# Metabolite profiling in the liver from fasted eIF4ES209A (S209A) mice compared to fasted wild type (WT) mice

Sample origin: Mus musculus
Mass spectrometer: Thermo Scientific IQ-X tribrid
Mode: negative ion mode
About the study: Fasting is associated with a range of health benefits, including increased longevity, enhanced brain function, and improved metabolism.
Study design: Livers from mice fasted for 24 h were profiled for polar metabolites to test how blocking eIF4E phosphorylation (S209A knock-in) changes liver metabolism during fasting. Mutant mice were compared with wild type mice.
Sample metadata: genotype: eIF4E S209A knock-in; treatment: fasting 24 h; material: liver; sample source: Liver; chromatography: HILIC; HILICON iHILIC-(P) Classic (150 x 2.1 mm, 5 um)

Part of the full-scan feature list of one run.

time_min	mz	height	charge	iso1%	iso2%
9.83	205.035	4.7e4	-	-	-
9.83	329.513	2.6e4	-	-	-
9.83	72.451	2.6e4	-	-	-
9.83	257.992	1.6e4	-	-	-
9.86	175.025	3.4e4	-	-	-
9.86	402.011	2.9e4	-	-	-
9.86	674.027	2.9e4	-	-	-
9.86	356.990	2.8e4	-	-	-
9.86	593.043	2.5e4	-	-	-
9.86	72.450	2.4e4	-	-	-
9.88	449.024	1.8e5	1	15	-
9.88	268.974	2.7e4	-	-	-
9.88	252.943	2.3e4	-	-	-
9.88	407.053	1.8e4	-	-	-
9.88	687.050	1.4e4	-	-	-
9.91	588.075	1.8e5	1	18	4
9.91	196.885	3.6e4	-	-	-
9.91	293.534	2.2e4	2	31	-
9.91	243.018	1.9e4	-	-	-
9.91	302.966	1.9e4	-	-	-
9.91	288.987	1.5e4	-	-	-
9.94	79.957	1.8e5	-	-	-
9.94	96.963	1.2e5	1	10	55
9.94	196.932	7.5e4	-	-	-
9.94	96.964	7.5e4	-	-	-
9.94	195.927	7.1e4	-	-	-
9.94	97.960	5.7e4	-	-	-
9.94	176.917	4.6e4	-	-	-
9.94	216.910	3.8e4	-	-	-
9.94	118.942	3.8e4	-	-	-
9.94	763.036	3.4e4	-	-	-
9.96	194.936	8.7e4	-	-	-
9.96	96.964	7.2e4	-	-	-
9.96	154.966	3.9e4	-	-	-
9.96	96.965	2.5e4	-	-	-
9.99	388.056	8.2e4	-	-	-
9.99	174.937	3.5e4	-	-	-
9.99	404.044	3.4e4	-	-	-
10.01	289.068	1.8e5	1	11	-
10.01	271.057	1.2e5	1	10	15
